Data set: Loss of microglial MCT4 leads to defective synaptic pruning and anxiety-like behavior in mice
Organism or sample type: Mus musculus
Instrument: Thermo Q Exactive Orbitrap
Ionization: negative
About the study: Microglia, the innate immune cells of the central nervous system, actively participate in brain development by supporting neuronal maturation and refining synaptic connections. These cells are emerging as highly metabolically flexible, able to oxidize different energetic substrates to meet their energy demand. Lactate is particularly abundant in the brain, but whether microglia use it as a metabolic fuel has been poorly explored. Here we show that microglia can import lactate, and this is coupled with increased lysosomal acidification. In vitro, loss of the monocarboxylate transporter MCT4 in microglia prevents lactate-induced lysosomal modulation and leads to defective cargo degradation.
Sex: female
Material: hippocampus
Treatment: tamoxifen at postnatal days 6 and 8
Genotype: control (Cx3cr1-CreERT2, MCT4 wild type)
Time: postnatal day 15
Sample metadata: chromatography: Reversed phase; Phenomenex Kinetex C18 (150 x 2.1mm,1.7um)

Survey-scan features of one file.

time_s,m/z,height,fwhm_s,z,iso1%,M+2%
4,178.971,3.2e3,5,-,-,-
5,130.058,3.7e3,27,-,-,-
5,165.931,3.6e3,5,-,-,-
5,256.958,3.1e3,11,-,-,-
5,144.998,2.9e3,6,-,-,-
6,91.029,7.2e4,10,-,-,-
6,116.923,6.0e3,2,-,-,-
6,299.098,3.0e3,10,-,-,-
7,78.965,3.0e3,5,-,-,-
9,186.899,3.8e3,7,-,-,-
9,248.883,3.8e3,14,-,-,-
9,151.039,3.5e3,9,-,-,-
10,166.930,3.4e3,7,-,-,-
10,352.856,3.4e3,15,-,-,-
10,83.049,3.1e3,17,-,-,-
10,116.923,5.8e3,4,-,-,-
10,114.055,3.2e3,9,-,-,-
11,92.024,7.3e4,33,-,-,-
11,194.988,4.2e3,10,-,-,-
11,200.910,3.7e3,15,-,-,-
11,82.016,3.3e3,5,-,-,-
11,159.040,3.3e3,15,-,-,-
11,227.041,3.1e3,5,-,-,-
11,194.914,3.0e3,13,-,-,-
12,96.968,9.1e4,6,-,-,-
12,154.050,3.4e3,7,-,-,-
12,285.083,3.4e3,16,-,-,-
12,89.013,3.1e3,10,-,-,-
12,213.149,3.0e3,10,-,-,-
12,173.081,3.6e3,9,-,-,-
13,238.912,3.9e3,27,-,-,-
13,115.001,3.5e3,7,-,-,-
14,125.023,4.0e3,6,-,-,-
14,140.070,3.3e3,4,-,-,-
14,244.906,3.0e3,3,-,-,-
14,158.949,3.0e3,7,-,-,-
14,172.141,2.9e3,13,-,-,-
14,115.002,3.9e3,6,-,-,-
14,137.054,3.0e3,7,-,-,-
15,241.217,3.3e3,5,-,-,-
17,98.023,1.1e5,2,-,-,-
17,116.923,7.5e3,9,-,-,-
17,91.920,3.5e3,25,-,-,-
17,75.007,1.0e5,6,-,-,-
17,91.029,6.6e4,5,-,-,-
17,96.959,6.5e4,5,-,-,-
17,236.915,4.1e3,13,-,-,-
17,167.045,3.3e3,12,-,-,-
17,299.098,3.3e3,12,-,-,-
18,84.989,1.1e5,10,-,-,-
18,96.968,8.3e4,14,-,-,-
18,134.972,7.9e4,15,-,-,-
18,136.039,3.7e3,20,-,-,-
18,142.978,3.4e3,11,-,-,-
18,307.907,3.0e3,3,-,-,-
18,96.044,2.9e3,3,-,-,-
18,128.958,4.4e3,27,-,-,-
18,116.933,4.1e3,14,-,-,-
18,145.061,3.1e3,4,-,-,-
20,100.998,4.9e4,4,-,-,-
20,114.055,3.4e3,5,-,-,-
20,99.990,1.1e4,4,-,-,-
20,80.000,4.8e3,11,-,-,-
20,108.044,3.3e3,15,-,-,-
21,142.974,4.1e3,27,-,-,-
21,186.899,3.3e3,16,-,-,-
22,196.905,1.3e4,11,-,-,-
22,116.923,7.9e3,16,-,-,-
22,146.922,6.6e3,15,-,-,-
22,272.938,4.2e3,27,-,-,-
22,283.264,3.9e3,9,-,-,-
22,134.895,3.9e3,6,-,-,-
22,143.914,3.6e3,10,-,-,-
22,169.122,3.5e3,17,-,-,-
22,106.013,3.4e3,7,-,-,-
22,204.903,3.3e3,11,-,-,-
22,104.017,3.3e3,12,-,-,-
22,165.040,3.0e3,3,-,-,-
22,248.883,2.9e3,10,-,-,-
22,96.959,6.6e4,7,-,-,-
22,91.029,5.9e4,10,-,-,-
22,149.936,1.0e4,15,-,-,-
22,135.956,9.4e3,27,-,-,-
22,82.016,3.7e3,9,-,-,-
23,274.883,4.7e3,15,-,-,-
23,89.023,1.0e5,4,-,-,-
23,87.027,3.5e3,11,-,-,-
23,119.961,3.2e3,5,-,-,-
23,293.891,3.0e3,13,-,-,-
24,208.960,6.6e3,11,-,-,-
24,154.910,4.0e3,9,-,-,-
24,173.081,3.2e3,9,-,-,-
24,241.217,3.0e3,4,-,-,-
25,106.917,3.8e3,11,-,-,-
26,161.979,4.0e3,5,-,-,-
26,83.032,3.9e3,6,-,-,-
26,76.968,5.4e4,8,-,-,-
26,212.937,3.5e3,11,-,-,-
27,84.989,9.1e4,4,-,-,-
27,96.959,6.6e4,2,-,-,-
27,144.998,7.8e3,10,-,-,-
27,179.946,5.3e3,16,-,-,-
27,134.959,4.7e3,10,-,-,-
27,200.892,4.1e3,7,-,-,-
27,187.071,3.6e3,3,-,-,-
27,134.938,3.4e3,10,-,-,-
27,200.910,3.3e3,11,-,-,-
27,163.951,2.1e4,28,-,-,-
27,187.009,1.8e4,11,-,-,-
27,256.959,5.9e3,10,-,-,-
27,152.970,5.4e3,10,-,-,-
27,178.932,4.7e3,5,-,-,-
27,165.931,4.6e3,19,-,-,-
27,194.960,4.1e3,22,-,-,-
27,236.992,4.1e3,10,-,-,-
27,204.970,3.6e3,3,-,-,-
28,238.953,1.6e4,11,-,-,-
28,193.926,8.7e3,22,-,-,-
28,162.953,3.7e3,19,-,-,-
28,125.023,3.2e3,10,-,-,-
28,171.019,3.2e3,8,-,-,-
28,137.023,3.0e3,6,-,-,-
28,228.964,5.9e3,5,-,-,-
28,206.979,4.4e3,7,-,-,-
29,118.965,4.2e4,11,-,-,-
29,224.938,1.6e4,9,-,-,-
29,214.948,6.2e3,5,-,-,-
29,130.982,5.2e3,10,-,-,-
29,108.922,4.8e3,11,-,-,-
29,184.937,4.7e3,4,-,-,-
29,93.945,4.6e3,6,-,-,-
29,284.990,4.4e3,12,-,-,-
29,178.948,3.3e3,5,-,-,-
30,174.955,9.4e4,11,-,-,-
30,160.976,8.9e4,11,-,-,-
30,146.960,8.6e4,10,-,-,-
30,172.993,1.5e4,10,-,-,-
30,222.976,8.7e3,8,-,-,-
30,172.885,7.5e3,5,-,-,-
30,270.974,5.2e3,9,-,-,-
30,242.979,3.4e3,4,-,-,-
30,174.991,4.8e4,11,-,-,-
31,403.008,1.0e5,2,-,-,-
31,370.055,5.8e4,2,-,-,-
31,342.044,5.0e4,2,-,-,-
31,216.050,4.3e4,3,-,-,-
31,200.055,3.8e4,2,-,-,-
31,404.130,2.5e4,2,-,-,-
31,240.051,2.3e4,2,-,-,-
31,337.034,1.2e4,3,-,-,-
31,353.004,4.8e4,2,-,-,-
31,289.067,4.7e4,2,-,-,-
31,229.998,4.1e4,1,-,-,-
31,201.561,3.7e4,2,-,-,-
31,320.978,2.6e4,2,-,-,-
31,244.046,2.3e4,2,-,-,-
31,231.031,2.2e4,1,-,-,-
31,353.029,1.7e4,3,-,-,-
31,479.108,8.0e4,1,-,-,-
31,478.131,6.3e4,1,-,-,-
31,500.113,5.6e4,1,-,-,-
31,205.035,5.5e4,2,-,-,-
31,256.043,5.2e4,2,-,-,-
31,276.963,4.6e4,2,-,-,-
31,289.981,4.2e4,2,-,-,-
31,462.066,4.2e4,2,-,-,-
31,401.050,4.0e4,2,-,-,-
31,406.005,4.0e4,2,-,-,-
31,293.989,3.9e4,2,-,-,-
31,290.979,3.9e4,2,-,-,-
31,405.008,3.2e4,2,-,-,-
31,376.042,3.2e4,2,-,-,-
31,159.984,2.8e4,2,-,-,-
31,175.997,2.8e4,3,-,-,-
31,281.045,2.6e4,2,-,-,-
31,100.932,2.1e4,2,-,-,-
31,587.028,1.9e4,2,-,-,-
31,360.048,1.7e4,2,-,-,-
31,108.036,1.4e4,2,-,-,-
32,330.044,1.1e5,1,-,-,-
32,176.526,1.1e5,2,-,-,-
32,562.083,9.7e4,1,-,-,-
32,232.939,8.5e4,2,-,-,-
32,137.039,8.0e4,2,-,-,-
32,247.057,7.9e4,2,-,-,-
32,282.521,6.3e4,2,2,27,-
32,184.984,6.2e4,3,-,-,-
32,231.061,5.6e4,2,-,-,-
32,161.005,5.1e4,1,-,-,-
32,236.023,4.7e4,2,-,-,-
32,302.099,4.3e4,1,-,-,-
32,67.342,4.3e4,1,-,-,-
32,563.112,4.2e4,1,-,-,-
32,536.068,3.6e4,2,-,-,-
32,435.118,3.6e4,2,-,-,-
32,168.529,2.6e4,2,-,-,-
32,535.035,2.6e4,1,-,-,-
32,201.024,2.6e4,10,-,-,-
32,243.062,2.5e4,2,-,-,-
32,306.040,2.4e4,2,-,-,-
